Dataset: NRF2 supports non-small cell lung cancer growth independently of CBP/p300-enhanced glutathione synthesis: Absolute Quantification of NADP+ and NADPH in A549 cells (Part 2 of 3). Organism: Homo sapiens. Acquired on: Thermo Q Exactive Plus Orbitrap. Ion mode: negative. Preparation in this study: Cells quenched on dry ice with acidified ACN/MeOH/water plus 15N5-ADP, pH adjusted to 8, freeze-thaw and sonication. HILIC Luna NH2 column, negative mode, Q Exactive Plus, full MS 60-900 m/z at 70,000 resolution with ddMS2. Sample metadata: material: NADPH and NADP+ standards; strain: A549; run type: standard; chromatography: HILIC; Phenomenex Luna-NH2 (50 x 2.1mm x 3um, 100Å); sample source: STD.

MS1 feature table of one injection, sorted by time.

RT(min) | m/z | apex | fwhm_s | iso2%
0.96 | 254.091 | 5.8e4 | 12 | -
0.96 | 250.145 | 3.9e4 | 22 | -
0.96 | 174.112 | 3.8e4 | 16 | -
0.96 | 216.973 | 3.5e4 | 6 | -
0.96 | 211.065 | 3.4e4 | 18 | -
0.96 | 301.002 | 3.0e4 | 12 | -
0.96 | 293.891 | 2.7e4 | 3 | -
0.97 | 509.022 | 3.9e4 | 21 | -
0.97 | 236.166 | 3.4e4 | 6 | -
0.97 | 315.254 | 3.3e4 | 5 | -
0.97 | 122.033 | 3.0e4 | 8 | -
0.97 | 410.988 | 1.4e5 | 24 | -
0.97 | 297.153 | 1.3e5 | 40 | -
0.97 | 585.008 | 3.8e4 | 7 | -
0.97 | 371.120 | 3.2e4 | 10 | -
0.97 | 293.945 | 3.2e4 | 7 | -
0.97 | 559.952 | 3.0e4 | 2 | -
0.98 | 155.947 | 7.0e5 | 2 | -
0.98 | 132.982 | 6.3e5 | 7 | -
0.98 | 73.030 | 6.1e5 | 11 | -
0.98 | 200.110 | 4.5e4 | 5 | -
0.98 | 494.302 | 4.1e4 | 2 | -
0.98 | 253.217 | 3.7e4 | 21 | -
0.98 | 618.950 | 3.7e4 | 4 | -
0.98 | 277.130 | 3.7e4 | 9 | -
0.98 | 531.000 | 3.5e4 | 5 | -
0.98 | 198.955 | 3.0e4 | 2 | -
0.98 | 311.169 | 2.5e5 | 46 | -
0.98 | 82.003 | 3.4e4 | 3 | -
0.98 | 241.171 | 3.3e4 | 16 | -
0.99 | 141.012 | 4.4e5 | 19 | -
0.99 | 171.139 | 3.8e4 | 19 | -
0.99 | 217.027 | 3.4e4 | 2 | -
0.99 | 336.898 | 3.3e4 | 27 | -
0.99 | 174.060 | 3.0e4 | 8 | -
0.99 | 272.883 | 1.1e5 | 47 | -
0.99 | 172.103 | 7.8e4 | 20 | -
0.99 | 95.981 | 5.9e4 | 3 | -
0.99 | 674.942 | 3.1e4 | 5 | -
0.99 | 144.025 | 3.1e4 | 12 | -
0.99 | 157.994 | 3.0e4 | 8 | -
1.00 | 149.061 | 2.8e4 | 4 | -
1.01 | 208.073 | 2.6e4 | 8 | -
1.01 | 172.111 | 6.1e4 | 8 | -
1.01 | 217.034 | 4.2e4 | 6 | -
1.01 | 282.252 | 2.7e4 | 11 | -
1.02 | 172.065 | 5.0e4 | 3 | -
1.02 | 236.185 | 4.0e4 | 14 | -
1.02 | 546.019 | 3.6e4 | 12 | -
1.02 | 216.969 | 2.8e4 | 4 | -
1.02 | 225.024 | 4.0e4 | 15 | -
1.02 | 537.344 | 3.6e4 | 30 | -
1.03 | 135.972 | 1.0e6 | 2 | -
1.03 | 155.947 | 6.9e5 | 2 | -
1.03 | 726.966 | 5.5e4 | 4 | -
1.03 | 216.983 | 5.3e4 | 5 | -
1.03 | 326.188 | 4.4e4 | 43 | -
1.03 | 200.110 | 4.3e4 | 4 | -
1.03 | 187.101 | 3.1e4 | 3 | -
1.04 | 94.981 | 9.5e5 | 7 | -
1.04 | 172.101 | 1.2e5 | 21 | -
1.04 | 368.977 | 5.8e4 | 15 | -
1.04 | 129.031 | 5.4e4 | 37 | -
1.04 | 574.994 | 5.3e4 | 11 | -
1.04 | 285.271 | 4.3e4 | 23 | -
1.04 | 302.170 | 3.6e4 | 21 | -
1.04 | 407.281 | 3.3e4 | 14 | -
1.04 | 149.024 | 2.9e4 | 3 | -
1.04 | 172.114 | 2.7e4 | 4 | -
1.04 | 238.994 | 2.7e4 | 3 | -
1.04 | 249.977 | 1.1e5 | 43 | -
1.04 | 98.949 | 6.7e4 | 47 | -
1.04 | 172.105 | 5.7e4 | 16 | -
1.04 | 154.943 | 5.4e4 | 9 | -
1.04 | 141.030 | 4.7e4 | 9 | -
1.04 | 203.029 | 3.2e4 | 2 | -
1.04 | 336.964 | 3.0e4 | 9 | -
1.05 | 157.054 | 1.1e5 | 41 | -
1.05 | 102.056 | 3.9e4 | 5 | -
1.05 | 449.291 | 3.9e4 | 22 | -
1.05 | 160.008 | 3.5e4 | 16 | -
1.05 | 526.966 | 5.0e4 | 10 | -
1.05 | 66.011 | 3.1e4 | 14 | -
1.05 | 580.957 | 2.9e4 | 11 | -
1.06 | 328.985 | 1.4e5 | 24 | -
1.06 | 142.996 | 8.4e4 | 27 | -
1.06 | 404.970 | 4.9e4 | 4 | -
1.06 | 337.237 | 3.7e4 | 14 | -
1.06 | 241.171 | 3.1e4 | 11 | -
1.06 | 215.995 | 3.0e4 | 3 | -
1.06 | 99.007 | 3.8e5 | 8 | -
1.07 | 76.970 | 3.6e5 | 7 | -
1.07 | 668.926 | 3.6e4 | 6 | -
1.07 | 141.001 | 3.5e4 | 4 | -
1.07 | 138.020 | 3.5e4 | 5 | -
1.07 | 236.992 | 1.0e5 | 21 | -
1.07 | 286.974 | 7.1e4 | 7 | -
1.07 | 217.030 | 3.6e4 | 4 | -
1.07 | 161.072 | 3.0e4 | 25 | -
1.08 | 213.056 | 2.7e5 | 10 | -
1.08 | 492.991 | 8.1e4 | 25 | -
1.08 | 236.105 | 4.6e4 | 39 | -
1.08 | 237.150 | 3.8e4 | 20 | -
1.08 | 365.267 | 2.9e4 | 6 | -
1.09 | 181.010 | 6.5e5 | 20 | -
1.09 | 172.081 | 5.5e5 | 13 | -
1.09 | 256.996 | 1.7e5 | 12 | -
1.09 | 254.961 | 1.6e5 | 14 | -
1.09 | 338.999 | 1.3e5 | 11 | -
1.09 | 138.934 | 4.0e4 | 36 | -
1.09 | 290.971 | 3.3e4 | 4 | -
1.09 | 175.955 | 3.1e4 | 4 | -
1.09 | 209.155 | 2.9e4 | 35 | -
1.09 | 194.082 | 2.6e4 | 4 | -
1.09 | 183.993 | 4.7e5 | 18 | -
1.09 | 265.996 | 8.2e4 | 10 | -
1.09 | 141.035 | 4.2e4 | 8 | -
1.09 | 214.969 | 3.8e4 | 11 | -
1.09 | 202.977 | 3.3e4 | 4 | -
1.09 | 135.021 | 3.1e4 | 5 | -
1.09 | 217.036 | 2.7e4 | 4 | -
1.10 | 176.929 | 6.1e4 | 16 | -
1.10 | 146.966 | 4.1e4 | 14 | -
1.10 | 157.036 | 3.3e4 | 6 | -
1.10 | 151.041 | 2.8e4 | 3 | -
1.10 | 216.973 | 2.7e4 | 5 | -
1.10 | 64.007 | 9.2e4 | 16 | -
1.10 | 93.035 | 2.9e4 | 3 | -
1.10 | 75.009 | 2.8e4 | 5 | -
1.11 | 112.986 | 3.8e5 | 9 | -
1.11 | 62.986 | 3.1e4 | 2 | -
1.11 | 132.982 | 6.8e5 | 14 | -
1.11 | 99.007 | 3.7e5 | 3 | -
1.11 | 66.012 | 3.5e4 | 7 | -
1.11 | 214.145 | 3.1e4 | 3 | -
1.11 | 114.934 | 3.0e4 | 6 | -
1.11 | 273.883 | 2.7e4 | 14 | -
1.12 | 172.096 | 4.8e5 | 37 | -
1.12 | 122.023 | 5.6e4 | 15 | -
1.12 | 61.990 | 4.4e4 | 5 | -
1.12 | 330.947 | 4.0e4 | 15 | -
1.12 | 340.203 | 3.4e4 | 18 | -
1.12 | 157.944 | 3.4e4 | 12 | -
1.12 | 213.150 | 3.1e4 | 11 | -
1.12 | 732.984 | 3.1e4 | 5 | -
1.12 | 288.909 | 3.1e4 | 6 | -
1.12 | 419.281 | 3.0e4 | 4 | -
1.12 | 246.981 | 1.3e5 | 22 | -
1.12 | 177.963 | 8.9e4 | 46 | -
1.12 | 137.937 | 5.4e4 | 14 | -
1.12 | 119.017 | 4.7e4 | 29 | -
1.12 | 200.110 | 4.3e4 | 4 | -
1.12 | 242.176 | 4.1e4 | 21 | -
1.12 | 264.946 | 2.7e4 | 3 | -
1.12 | 118.970 | 2.7e4 | 6 | -
1.13 | 234.976 | 1.0e5 | 30 | -
1.13 | 571.934 | 3.1e4 | 5 | -
1.13 | 205.051 | 2.8e4 | 13 | -
1.13 | 112.986 | 5.6e5 | 2 | -
1.13 | 221.002 | 3.4e4 | 8 | -
1.13 | 252.970 | 3.4e4 | 17 | -
1.14 | 360.977 | 3.8e5 | 6 | -
1.14 | 99.007 | 3.5e5 | 4 | -
1.14 | 184.996 | 3.6e4 | 14 | -
1.14 | 690.972 | 3.3e4 | 6 | -
1.14 | 108.007 | 3.0e4 | 23 | -
1.14 | 94.981 | 9.3e5 | 10 | -
1.14 | 450.980 | 5.9e4 | 14 | -
1.14 | 168.016 | 5.0e4 | 13 | -
1.14 | 141.983 | 4.6e4 | 11 | -
1.14 | 174.059 | 3.4e4 | 4 | -
1.15 | 172.082 | 5.3e5 | 6 | -
1.15 | 172.082 | 5.2e5 | 13 | -
1.15 | 325.184 | 2.0e5 | 48 | -
1.15 | 204.971 | 6.8e4 | 11 | -
1.15 | 189.008 | 5.6e4 | 13 | -
1.15 | 286.081 | 5.6e4 | 31 | -
1.15 | 150.983 | 4.6e4 | 9 | -
1.15 | 288.983 | 2.6e4 | 5 | -
1.15 | 284.991 | 9.7e5 | 8 | 3
1.15 | 339.200 | 1.0e5 | 43 | -
1.15 | 126.997 | 5.2e4 | 3 | -
1.15 | 269.013 | 3.1e4 | 5 | -
1.15 | 159.893 | 2.9e4 | 4 | -
1.15 | 157.087 | 2.7e4 | 6 | -
1.16 | 485.313 | 3.1e4 | 5 | -
1.16 | 344.999 | 2.7e4 | 10 | -
1.16 | 185.082 | 2.7e4 | 3 | -
1.17 | 242.980 | 7.9e4 | 8 | -
1.17 | 318.966 | 4.7e4 | 5 | -
1.17 | 251.980 | 3.4e4 | 9 | -
1.17 | 187.018 | 2.8e4 | 5 | -
1.17 | 196.903 | 2.8e4 | 6 | -
1.17 | 105.961 | 2.8e4 | 11 | -
1.18 | 172.112 | 4.7e4 | 9 | -
1.18 | 127.006 | 4.5e4 | 9 | -
1.18 | 200.129 | 4.4e4 | 2 | -
1.18 | 154.954 | 4.3e4 | 13 | -
1.18 | 84.951 | 3.5e4 | 36 | -
1.18 | 166.994 | 1.9e5 | 34 | -
1.18 | 202.978 | 8.1e4 | 7 | -
1.18 | 188.011 | 3.7e4 | 8 | -
1.18 | 347.964 | 2.9e4 | 5 | -
1.18 | 556.944 | 2.6e4 | 5 | -
1.19 | 160.977 | 7.6e5 | 4 | -
1.19 | 202.995 | 8.2e4 | 5 | -
1.19 | 199.007 | 5.0e4 | 18 | -
1.19 | 127.006 | 3.7e4 | 3 | -
1.19 | 254.997 | 3.4e4 | 3 | -
1.19 | 214.146 | 3.1e4 | 20 | -
1.19 | 149.025 | 2.8e4 | 17 | -
1.19 | 172.070 | 5.7e4 | 3 | -
1.19 | 172.966 | 2.8e4 | 3 | -
1.20 | 169.978 | 2.0e5 | 20 | -
1.20 | 202.980 | 7.1e4 | 5 | -
1.20 | 156.064 | 5.3e4 | 18 | -
1.20 | 126.997 | 5.1e4 | 11 | -
1.20 | 223.029 | 4.6e4 | 11 | -
1.20 | 277.130 | 3.2e4 | 19 | -
1.20 | 188.980 | 4.1e4 | 2 | -
1.20 | 172.026 | 2.8e4 | 15 | -
1.21 | 60.017 | 7.1e5 | 3 | -
1.22 | 188.980 | 4.0e4 | 3 | -
1.23 | 331.000 | 6.1e4 | 17 | -
1.23 | 488.989 | 3.4e4 | 9 | -
1.24 | 135.971 | 1.4e6 | 28 | -
1.24 | 107.025 | 3.1e4 | 5 | -
1.24 | 161.072 | 2.7e4 | 4 | -
1.24 | 83.025 | 3.7e5 | 25 | -
1.25 | 314.969 | 7.4e4 | 18 | -
1.25 | 188.981 | 4.7e4 | 4 | -
1.25 | 354.961 | 3.0e4 | 14 | -
1.25 | 228.964 | 3.5e4 | 16 | -
1.25 | 436.964 | 3.0e4 | 14 | -
1.26 | 172.081 | 5.0e5 | 7 | -
1.26 | 472.958 | 6.6e4 | 21 | -
1.26 | 156.050 | 5.3e4 | 11 | -
1.26 | 478.975 | 5.0e4 | 18 | -
1.26 | 425.103 | 3.9e4 | 6 | -
1.26 | 156.069 | 2.7e4 | 15 | -
1.26 | 310.967 | 2.6e4 | 7 | -
1.27 | 172.081 | 4.9e5 | 4 | -
1.27 | 265.148 | 4.7e4 | 24 | -
1.27 | 126.997 | 4.1e4 | 9 | -
1.27 | 413.003 | 3.6e4 | 13 | -
1.27 | 200.129 | 3.5e4 | 3 | -
1.27 | 137.025 | 3.1e4 | 10 | -
1.28 | 188.963 | 5.5e4 | 8 | -
1.28 | 509.313 | 4.5e4 | 17 | -
1.28 | 150.003 | 3.4e4 | 6 | -
1.28 | 608.933 | 2.8e4 | 12 | -
1.28 | 249.970 | 3.4e4 | 49 | -
1.28 | 198.955 | 3.0e4 | 16 | -
1.28 | 248.984 | 2.7e4 | 13 | -
1.29 | 154.942 | 4.9e4 | 11 | -
1.30 | 172.063 | 2.9e4 | 7 | -
1.30 | 61.018 | 2.9e5 | 1 | -
1.30 | 257.070 | 2.9e5 | 13 | -
1.30 | 200.953 | 5.1e4 | 13 | -
1.30 | 513.308 | 3.5e4 | 20 | -
1.30 | 398.987 | 2.9e4 | 10 | -
1.30 | 100.926 | 2.8e4 | 9 | -
1.30 | 220.967 | 2.6e4 | 8 | -
1.31 | 218.963 | 9.5e5 | 14 | -
1.31 | 84.991 | 8.0e4 | 15 | -
1.31 | 220.960 | 7.2e4 | 10 | -
1.31 | 150.003 | 3.0e4 | 6 | -
1.31 | 454.271 | 3.4e4 | 13 | -
1.32 | 155.962 | 9.5e4 | 14 | -
1.32 | 526.930 | 3.9e4 | 11 | -
1.32 | 392.971 | 3.7e4 | 11 | -
1.33 | 148.008 | 7.2e5 | 21 | -
1.33 | 172.081 | 5.0e5 | 14 | -
1.33 | 172.082 | 4.8e5 | 9 | -
1.33 | 434.981 | 1.0e5 | 17 | -
1.33 | 113.989 | 7.6e4 | 14 | -
1.33 | 181.992 | 6.1e4 | 22 | -
1.33 | 154.037 | 6.0e4 | 53 | -
1.33 | 240.945 | 5.0e4 | 16 | -
1.33 | 502.969 | 4.6e4 | 10 | -
1.33 | 128.981 | 4.4e4 | 12 | -
1.33 | 540.946 | 4.8e4 | 12 | -
1.33 | 316.984 | 4.1e4 | 9 | -
1.33 | 173.995 | 3.4e4 | 15 | -
1.33 | 112.982 | 3.2e4 | 12 | -
1.33 | 100.946 | 2.7e4 | 12 | -
1.34 | 155.947 | 6.1e5 | 2 | -
1.34 | 178.949 | 9.1e4 | 11 | -
1.34 | 287.151 | 8.3e4 | 22 | -
1.34 | 382.956 | 5.7e4 | 9 | -
1.34 | 300.953 | 3.9e4 | 8 | -
1.34 | 219.963 | 1.0e5 | 14 | -
1.34 | 516.984 | 5.7e4 | 13 | -
1.34 | 176.960 | 5.4e4 | 10 | -
1.34 | 539.323 | 3.9e4 | 22 | -
1.35 | 192.965 | 2.1e5 | 15 | -
1.35 | 158.979 | 1.0e5 | 11 | -
1.35 | 133.992 | 5.3e4 | 48 | -
1.35 | 358.995 | 3.1e4 | 15 | -
1.35 | 218.950 | 2.9e4 | 9 | -
1.35 | 242.944 | 2.0e5 | 10 | -
1.35 | 180.973 | 5.1e4 | 11 | -
1.35 | 334.066 | 4.6e4 | 10 | -
1.35 | 525.308 | 3.6e4 | 13 | -
1.35 | 622.948 | 3.3e4 | 10 | -
1.36 | 155.947 | 6.1e5 | 2 | -
1.36 | 497.313 | 1.3e5 | 22 | -
1.36 | 420.966 | 6.9e4 | 12 | -
1.36 | 414.949 | 4.6e4 | 10 | -
1.36 | 114.990 | 3.6e4 | 12 | -
1.36 | 444.927 | 3.3e4 | 10 | -
1.36 | 150.003 | 2.9e4 | 3 | -
1.36 | 172.994 | 2.5e5 | 15 | -
1.36 | 318.930 | 1.2e5 | 10 | -
1.36 | 396.972 | 6.6e4 | 17 | -
1.36 | 458.943 | 5.4e4 | 11 | -
1.36 | 172.107 | 3.6e4 | 3 | -
1.36 | 480.286 | 3.4e4 | 18 | -
1.36 | 464.959 | 3.4e4 | 12 | -
1.36 | 468.957 | 2.9e4 | 11 | -
1.36 | 304.914 | 2.8e4 | 6 | -
1.37 | 146.962 | 3.2e5 | 14 | -
1.37 | 118.967 | 1.2e5 | 16 | -
1.37 | 278.930 | 6.3e4 | 12 | -
1.37 | 406.950 | 3.6e4 | 7 | -
1.38 | 194.989 | 1.8e5 | 18 | -
1.38 | 262.976 | 6.8e4 | 11 | -
1.38 | 126.997 | 4.6e4 | 6 | -
1.38 | 154.954 | 3.7e4 | 5 | -
1.38 | 248.960 | 3.6e4 | 16 | -
1.38 | 400.933 | 2.6e4 | 7 | -
1.38 | 129.020 | 2.6e4 | 16 | -
1.38 | 333.062 | 8.1e5 | 10 | -
1.38 | 256.959 | 6.8e5 | 13 | -
1.38 | 338.962 | 1.2e5 | 12 | -
1.38 | 324.947 | 6.5e4 | 9 | -
1.38 | 172.112 | 3.5e4 | 4 | -
1.38 | 248.962 | 3.0e4 | 8 | -
1.39 | 332.946 | 2.4e5 | 11 | -
1.39 | 152.978 | 9.7e4 | 13 | -
1.39 | 298.156 | 2.8e4 | 22 | -
1.40 | 196.962 | 2.7e4 | 6 | -
1.40 | 232.966 | 6.7e4 | 18 | -
1.40 | 616.932 | 3.3e4 | 7 | -
1.40 | 93.035 | 3.0e4 | 38 | -
1.41 | 137.036 | 1.2e5 | 9 | -
1.41 | 554.962 | 6.1e4 | 20 | -
1.41 | 406.986 | 5.4e4 | 15 | -
1.41 | 105.020 | 5.2e4 | 12 | -
1.41 | 156.050 | 4.7e4 | 13 | -
1.41 | 401.049 | 3.6e4 | 7 | -
1.41 | 160.977 | 9.9e5 | 17 | -
1.41 | 270.975 | 9.8e5 | 13 | -
1.41 | 276.992 | 7.9e4 | 14 | -
1.41 | 208.065 | 6.7e4 | 11 | -
1.41 | 471.297 | 3.1e4 | 14 | -
1.41 | 330.983 | 3.0e4 | 2 | -
1.42 | 346.961 | 3.8e5 | 8 | -
1.42 | 141.011 | 9.0e4 | 2 | -
1.42 | 483.297 | 4.2e4 | 8 | -
1.42 | 415.065 | 3.6e4 | 11 | -
1.42 | 209.046 | 3.2e4 | 11 | -
1.42 | 560.978 | 2.9e4 | 2 | -
1.42 | 304.951 | 2.9e4 | 6 | -
1.43 | 127.006 | 5.2e4 | 4 | -
1.43 | 135.030 | 4.5e4 | 11 | -
1.43 | 254.997 | 2.7e4 | 9 | -
1.43 | 352.978 | 1.9e5 | 18 | -
1.43 | 336.899 | 3.3e4 | 23 | -
1.43 | 164.970 | 3.1e4 | 20 | -
1.44 | 142.021 | 9.0e5 | 2 | -
1.44 | 94.981 | 7.6e5 | 3 | -
1.44 | 428.964 | 1.0e5 | 7 | -
1.44 | 332.059 | 3.6e4 | 12 | -
1.44 | 206.980 | 3.7e5 | 14 | -
1.44 | 73.030 | 3.1e5 | 3 | -
1.45 | 155.947 | 6.7e5 | 7 | -
1.45 | 141.012 | 1.8e5 | 2 | -
1.45 | 61.021 | 5.4e4 | 3 | -
1.45 | 141.008 | 4.3e4 | 8 | -
1.45 | 210.977 | 4.2e4 | 12 | -
1.45 | 164.003 | 7.1e4 | 42 | -
1.45 | 133.051 | 5.1e4 | 15 | -
1.45 | 103.040 | 2.9e4 | 15 | -
1.45 | 205.983 | 2.6e4 | 6 | -
1.46 | 142.020 | 1.5e6 | 2 | -
1.46 | 187.010 | 4.0e5 | 66 | -
1.46 | 448.997 | 1.8e5 | 16 | -
1.46 | 204.984 | 1.1e5 | 15 | -
1.46 | 281.249 | 7.0e4 | 15 | -
1.46 | 288.984 | 4.2e4 | 11 | -
1.46 | 288.909 | 3.2e4 | 15 | -
1.46 | 75.009 | 3.0e4 | 13 | -
1.46 | 300.965 | 3.0e4 | 6 | -
1.46 | 66.011 | 2.9e4 | 10 | -
1.46 | 219.175 | 2.6e4 | 6 | -
1.46 | 283.264 | 9.2e5 | 37 | -
1.46 | 148.008 | 7.3e5 | 75 | -
1.46 | 209.005 | 5.5e5 | 9 | -
1.46 | 366.994 | 3.5e5 | 10 | -
